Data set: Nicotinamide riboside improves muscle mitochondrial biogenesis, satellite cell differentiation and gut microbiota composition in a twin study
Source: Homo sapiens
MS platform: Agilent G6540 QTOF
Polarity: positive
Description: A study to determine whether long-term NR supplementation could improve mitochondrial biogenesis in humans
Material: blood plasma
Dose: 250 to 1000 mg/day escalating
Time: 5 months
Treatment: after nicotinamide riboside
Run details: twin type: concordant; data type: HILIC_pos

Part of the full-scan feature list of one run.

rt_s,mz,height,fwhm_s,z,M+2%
25,750.407,5.1e3,3,-,-
25,605.388,5.0e3,2,-,-
25,1194.818,4.8e3,3,1,-
26,515.414,1.3e6,2,1,9
26,532.441,1.2e6,2,1,9
26,663.455,1.1e6,2,1,10
26,537.396,6.5e4,2,1,-
26,604.461,5.7e4,2,1,12
26,553.369,2.8e4,2,1,17
26,329.215,2.2e4,2,1,-
26,707.492,1.6e4,2,1,-
26,621.311,1.5e4,2,-,-
26,499.436,1.3e4,2,1,-
26,607.391,1.1e4,2,-,-
26,721.506,6.3e3,2,1,-
26,801.552,4.0e3,2,-,-
26,587.436,3.7e3,4,1,-
26,347.225,2.6e3,3,-,-
26,431.179,5.4e4,2,1,-
26,531.409,4.6e4,2,-,-
26,430.379,3.6e4,3,1,-
26,429.373,2.7e4,2,-,-
26,637.306,2.0e4,2,-,-
26,654.332,1.7e4,2,1,-
26,473.319,1.2e4,2,-,-
26,566.410,9.4e3,2,1,-
26,565.404,8.1e3,2,-,-
26,647.459,6.5e3,3,1,-
26,550.414,6.5e3,4,-,-
26,445.367,6.0e3,2,-,-
27,338.342,2.4e5,2,1,4
27,228.196,5.0e4,3,1,-
27,226.180,4.5e4,2,-,-
27,551.425,3.4e4,2,1,17
27,244.191,2.3e4,2,1,-
27,714.368,1.5e4,2,-,-
27,369.352,1.3e4,2,-,-
27,561.485,1.3e4,2,-,-
27,742.399,1.3e4,2,1,-
27,399.251,7.2e3,3,-,-
27,694.329,6.5e3,4,-,-
27,401.341,5.8e3,2,-,-
27,149.023,5.0e3,3,-,-
27,530.311,4.8e3,2,-,-
27,639.189,4.2e3,2,3,-
27,896.296,3.9e3,2,-,-
27,366.372,3.6e3,3,-,-
27,620.347,2.7e3,3,-,-
27,267.172,2.5e3,3,-,-
27,630.329,2.4e3,2,-,-
27,568.297,2.6e6,2,1,6
27,585.271,1.4e6,2,1,7
27,640.318,1.5e5,2,1,8
27,584.263,1.0e5,4,-,-
27,577.482,9.9e4,2,1,-
27,299.139,9.0e4,2,1,-
27,816.422,8.1e4,2,1,12
27,392.192,6.3e4,2,1,5
27,281.248,6.0e4,2,1,-
27,575.466,5.2e4,2,1,-
27,595.493,4.6e4,2,1,25
27,622.307,4.6e4,2,1,17
27,579.496,3.4e4,2,1,21
27,299.258,3.1e4,2,-,-
27,279.232,2.5e4,2,1,-
27,593.478,2.4e4,2,1,-
27,591.463,1.7e4,2,1,-
27,595.307,1.5e4,2,-,-
27,581.239,1.4e4,2,1,-
27,177.055,1.3e4,3,-,-
27,336.324,1.2e4,3,1,-
27,589.225,1.2e4,2,-,-
27,223.097,1.1e4,3,-,-
27,583.254,1.1e4,2,-,-
27,519.404,1.0e4,2,1,-
27,619.493,1.0e4,3,1,-
27,573.251,1.0e4,2,-,-
27,297.242,1.0e4,3,1,-
27,524.272,9.7e3,2,-,-
27,557.455,9.7e3,2,-,-
27,549.450,9.0e3,2,-,-
27,464.212,8.2e3,2,-,-
27,641.544,7.7e3,3,1,-
27,523.434,7.4e3,3,1,-
27,430.244,7.1e3,2,-,-
27,386.218,7.1e3,2,-,-
27,1036.566,6.4e3,2,-,-
27,475.297,6.3e3,4,-,-
27,450.234,6.2e3,2,-,-
27,888.443,6.2e3,2,-,-
27,405.373,6.0e3,2,-,-
27,589.446,5.8e3,3,-,-
27,635.469,5.5e3,3,-,-
27,547.436,5.4e3,3,-,-
27,610.501,5.3e3,2,-,-
27,99.044,5.2e3,2,-,-
27,312.159,5.1e3,2,-,-
27,352.320,4.9e3,2,-,-
27,572.318,4.8e3,2,-,-
27,503.409,4.5e3,3,-,-
27,908.518,4.4e3,2,-,-
27,315.254,4.4e3,2,-,-
27,712.339,4.3e3,2,-,-
27,435.348,4.0e3,2,-,-
27,553.481,4.0e3,3,-,-
27,354.336,3.6e3,2,-,-
27,495.405,3.4e3,2,-,-
27,401.268,3.3e3,2,-,-
27,397.236,3.2e3,2,-,-
27,347.171,3.2e3,7,-,-
27,607.460,3.0e3,4,-,-
27,590.457,2.9e3,3,-,-
27,870.432,2.9e3,2,-,-
27,363.311,2.8e3,3,-,-
27,607.252,2.7e3,3,-,-
27,623.227,2.6e3,3,-,-
27,439.378,2.5e3,4,-,-
27,497.421,2.5e3,3,-,-
27,501.395,2.4e3,5,-,-
28,320.171,8.1e4,2,1,-
28,198.185,8.1e4,2,1,-
28,521.420,3.1e4,2,1,-
28,286.144,1.6e4,2,-,-
28,424.364,1.4e4,2,1,-
28,295.227,1.3e4,3,-,-
28,468.389,1.3e4,3,-,-
28,836.464,1.3e4,2,1,-
28,380.337,9.2e3,3,1,-
28,469.390,8.4e3,4,-,-
28,249.206,7.5e3,2,-,-
28,556.297,7.2e3,2,-,-
28,617.476,6.8e3,2,1,-
28,708.415,6.8e3,2,-,-
28,698.358,6.7e3,2,-,-
28,539.431,5.9e3,2,-,-
28,540.444,5.6e3,4,1,-
28,496.275,5.1e3,4,-,-
28,315.195,4.8e3,2,-,-
28,326.306,4.8e3,2,-,-
28,633.452,4.5e3,2,-,-
28,493.388,4.3e3,2,-,-
28,313.237,4.2e3,3,-,-
28,277.216,3.9e3,3,-,-
28,491.373,3.6e3,2,-,-
28,452.248,3.6e3,2,-,-
28,225.186,3.5e3,4,-,-
28,465.359,3.4e3,2,-,-
28,463.341,3.2e3,2,-,-
28,637.510,3.2e3,2,-,-
28,206.191,3.1e3,4,-,-
28,192.175,3.1e3,2,-,-
28,417.230,3.0e3,3,-,-
28,541.296,2.8e3,2,-,-
28,293.210,2.4e3,4,-,-
29,183.078,1.1e4,2,-,-
29,508.310,1.1e4,2,-,-
29,512.415,9.3e3,3,1,-
29,415.212,8.7e3,2,-,-
29,233.175,8.7e3,2,-,-
29,315.135,8.3e3,4,-,-
29,324.203,8.2e3,2,-,-
29,556.443,5.4e3,4,-,-
29,964.511,5.0e3,2,-,-
29,445.248,4.8e3,2,1,-
29,672.378,4.8e3,2,-,-
29,217.162,4.5e3,2,-,-
29,417.335,4.1e3,3,-,-
29,491.286,2.7e3,5,-,-
29,805.458,2.4e3,2,-,-
29,207.160,2.1e5,2,1,-
29,387.194,1.2e5,2,1,-
29,224.186,4.1e4,2,-,-
29,131.107,2.4e4,2,-,-
29,431.316,2.4e4,2,1,-
29,636.358,2.1e4,2,-,-
29,431.231,2.0e4,2,1,-
29,73.065,1.7e4,2,-,-
29,200.165,1.4e4,2,-,-
29,764.407,8.7e3,2,-,-
29,109.101,5.9e3,2,-,-
29,471.348,4.1e3,2,-,-
29,117.092,3.8e3,2,-,-
29,848.483,3.2e3,2,-,-
29,132.107,2.6e3,2,-,-
29,658.509,2.5e3,2,-,-
30,182.058,1.9e4,2,-,-
30,165.031,1.2e4,2,-,-
30,338.182,1.1e4,2,-,-
30,406.207,6.1e3,2,-,-
30,512.271,3.3e3,7,-,-
31,514.286,9.0e4,2,1,5
31,249.134,3.5e4,2,1,-
31,436.254,2.3e4,2,1,-
31,655.317,1.8e4,2,1,-
31,564.301,1.4e4,2,1,-
31,287.149,9.9e3,2,-,-
31,419.228,8.5e3,2,1,-
31,762.413,6.9e3,2,-,-
31,136.112,6.8e3,12,-,-
31,291.182,5.8e3,2,-,-
31,322.186,4.1e3,2,-,-
31,536.270,3.6e3,3,-,-
31,151.096,2.7e3,12,-,-
31,266.160,3.9e4,2,-,-
31,251.186,2.0e4,2,-,-
32,452.214,5.1e3,2,-,-
32,111.117,3.7e3,3,-,-
32,284.331,3.4e3,2,-,-
32,301.119,3.3e3,4,-,-
32,666.334,3.3e3,3,-,-
32,285.124,3.1e3,2,-,-
32,153.128,3.0e3,2,-,-
32,898.462,2.5e3,3,1,-
32,561.290,2.4e3,2,-,-
32,336.319,2.4e3,9,-,-
32,211.145,8.1e3,2,-,-
32,357.279,6.3e3,2,-,-
32,396.223,5.9e3,2,-,-
32,364.197,5.0e3,4,-,-
32,223.118,4.9e3,2,-,-
32,364.307,3.1e3,3,-,-
32,796.398,2.4e3,4,1,-
33,195.088,4.0e5,2,1,-
33,363.217,1.1e4,3,-,-
33,193.144,7.4e3,2,-,-
33,289.119,5.1e3,2,-,-
33,138.067,5.1e3,2,-,-
33,257.222,2.7e3,2,-,-
34,198.053,3.2e4,2,-,-
34,181.026,2.1e4,2,-,-
34,197.128,6.9e3,2,-,-
34,370.208,6.7e3,2,-,-
35,271.206,1.4e4,2,-,-
35,597.364,6.8e3,2,1,-
35,442.160,5.1e3,2,-,-
35,294.110,2.8e3,2,-,-
35,114.091,2.5e6,2,1,-
35,227.176,2.8e5,2,-,-
35,69.070,5.4e3,2,-,-
35,79.054,5.3e3,2,-,-
35,96.081,4.5e3,2,-,-
35,776.538,3.4e3,3,1,-
36,583.255,2.8e4,2,-,-
36,220.146,7.2e3,2,-,-
36,210.222,4.9e3,2,-,-
37,333.145,1.5e4,4,1,-
37,349.140,3.9e3,2,-,-
37,125.107,2.7e3,12,-,-
37,284.171,1.3e4,2,-,-
37,267.145,9.0e3,2,-,-
37,118.086,2.5e3,14,-,-
38,460.275,1.8e4,2,1,-
38,144.982,8.6e3,5,-,-
38,416.250,4.1e3,2,-,-
38,584.262,3.7e4,4,-,-
38,585.270,3.7e4,3,1,7
38,665.246,2.5e4,3,1,10
38,144.102,1.5e4,2,-,-
38,166.159,9.2e3,4,-,-
38,144.175,6.8e3,2,-,-
38,184.206,3.7e3,2,-,-
38,299.140,3.3e3,2,-,-
39,181.072,3.5e4,4,1,-
39,100.076,1.9e4,2,-,-
39,876.684,1.4e4,2,1,-
39,874.667,1.1e4,2,1,-
39,878.698,1.0e4,2,1,16
39,228.232,7.5e3,2,-,-
39,872.651,7.5e3,2,1,-
39,512.466,5.1e3,2,-,-
39,538.484,4.7e3,2,-,-
39,902.698,4.4e3,2,1,-
39,169.098,3.3e3,4,-,-
39,900.682,2.6e3,2,-,-
40,818.607,2.0e5,2,1,-
40,791.578,5.9e4,2,-,-
40,816.591,3.1e4,2,1,-
40,854.569,2.8e4,2,1,-
40,850.667,2.6e4,2,1,22
40,848.651,2.5e4,2,1,-
40,856.583,2.5e4,2,1,-
40,846.635,1.9e4,2,1,-
40,858.597,1.5e4,2,-,-
40,862.630,1.1e4,2,1,-
40,860.614,1.1e4,2,1,-
40,844.621,7.6e3,2,1,-
40,810.601,1.4e6,2,1,28
40,834.602,8.1e5,2,1,-
40,794.607,6.8e5,2,1,-
40,766.576,3.9e5,2,1,-
40,768.591,3.8e5,2,1,25
40,796.619,3.0e5,4,1,-
40,792.591,2.7e5,2,1,-
40,832.586,2.4e5,2,1,-
40,830.570,6.9e4,2,1,-
40,130.159,4.3e4,2,-,-
40,765.562,1.3e4,2,-,-
40,1560.169,6.7e3,2,-,-
40,864.645,5.2e3,2,1,-
40,828.554,5.0e3,2,-,-
41,782.570,2.6e6,2,1,-
41,806.571,2.4e6,2,1,-
41,808.585,1.4e6,2,1,-
41,1590.148,1.1e5,2,1,108
41,742.574,1.0e5,2,1,-
41,804.555,4.1e4,2,1,-
41,1576.167,2.4e4,2,1,87
41,1550.153,1.7e4,2,1,99
41,1582.194,6.1e3,2,1,-
41,740.557,3.6e3,2,-,-
42,784.585,1.8e6,2,1,-
42,786.601,1.8e6,3,1,17
42,1566.146,1.4e5,2,1,101
42,426.358,2.0e4,3,1,-
42,1526.144,9.7e3,3,1,106
42,428.372,4.9e3,2,-,-
42,1524.137,4.6e3,2,1,-
42,1558.175,4.6e3,2,-,-
42,716.557,4.2e3,3,1,-
42,758.571,7.1e6,2,1,-
42,760.584,2.6e6,2,1,9
42,1516.135,3.8e5,2,1,102
42,756.555,3.0e5,2,1,-
42,1542.147,2.2e5,2,1,100
42,1540.132,1.5e5,2,1,-
42,1514.116,3.3e4,2,1,-
42,184.074,3.0e4,3,1,-
42,1538.116,2.3e4,2,1,-
42,400.343,1.9e4,3,1,4
42,754.539,1.5e4,2,-,-
42,1502.133,1.0e4,2,1,-
42,1505.143,7.7e3,2,-,-
42,125.000,6.6e3,3,-,-
42,1500.132,4.6e3,2,1,-
42,1534.158,2.7e3,3,-,-
43,732.555,3.0e5,2,1,25
43,730.539,9.2e4,2,1,-
43,706.539,5.0e4,2,1,10
43,185.129,3.4e4,2,1,-
43,1490.116,3.1e4,2,1,68
43,195.123,2.6e4,4,1,-
43,704.522,1.6e4,2,1,-
43,398.327,1.0e4,2,1,-
43,720.559,1.0e4,2,1,-
43,1488.102,9.2e3,2,1,-
43,1464.098,6.1e3,2,1,-
43,396.311,4.1e3,2,-,-
43,1512.107,4.0e3,2,1,-
43,126.091,2.8e3,2,-,-
43,370.295,1.1e5,2,1,-
43,372.311,2.4e4,2,1,-
43,750.543,2.1e4,3,1,-
43,358.295,1.0e4,2,1,-
43,752.556,1.0e4,4,1,-
43,678.507,9.4e3,2,1,-
43,151.096,8.6e3,4,-,-
43,122.096,7.4e3,13,-,-
43,392.280,5.3e3,2,1,-
43,1508.104,4.7e3,2,1,94
43,394.295,4.6e3,2,-,-
43,212.149,3.8e3,4,1,-
43,820.614,3.6e3,6,-,-
43,168.123,3.3e3,2,-,-
44,585.271,6.9e4,2,1,8
44,368.279,4.2e4,2,1,-
44,1342.833,2.0e4,2,1,72
44,184.169,1.8e4,2,-,-
44,724.527,1.4e4,2,1,-
44,1368.845,5.6e3,2,1,108
44,174.149,4.8e3,2,-,-
44,1366.831,3.6e3,2,-,-
44,722.512,2.8e3,4,-,-
44,128.107,2.7e3,3,-,-
44,583.254,2.4e3,2,1,-
45,356.280,1.3e4,4,1,-
45,114.091,1.1e4,7,1,-
45,726.541,5.8e3,3,1,-
45,802.594,3.5e3,2,1,-
45,1526.129,2.6e3,2,-,-
45,728.553,2.5e3,4,-,-
45,344.280,1.1e5,3,1,3
45,764.526,1.5e4,2,1,-
45,776.580,1.5e4,2,1,-
45,366.264,9.7e3,3,1,-
45,136.112,3.6e3,17,-,-
46,342.264,9.6e4,2,1,-
46,775.576,7.7e3,3,-,-
46,740.523,6.5e3,3,1,-
46,138.128,6.0e3,3,-,-
46,796.528,3.9e3,10,-,-
46,700.527,2.7e3,2,1,-
46,358.282,3.8e3,2,-,-
47,330.264,7.5e3,4,1,-
47,798.614,2.9e3,4,1,-
48,340.249,7.6e3,4,1,-
48,124.087,4.0e3,32,-,-
48,716.527,4.0e3,3,1,-
49,328.249,3.5e4,4,1,-
49,316.249,2.7e5,4,1,2
50,153.066,6.4e4,4,1,-
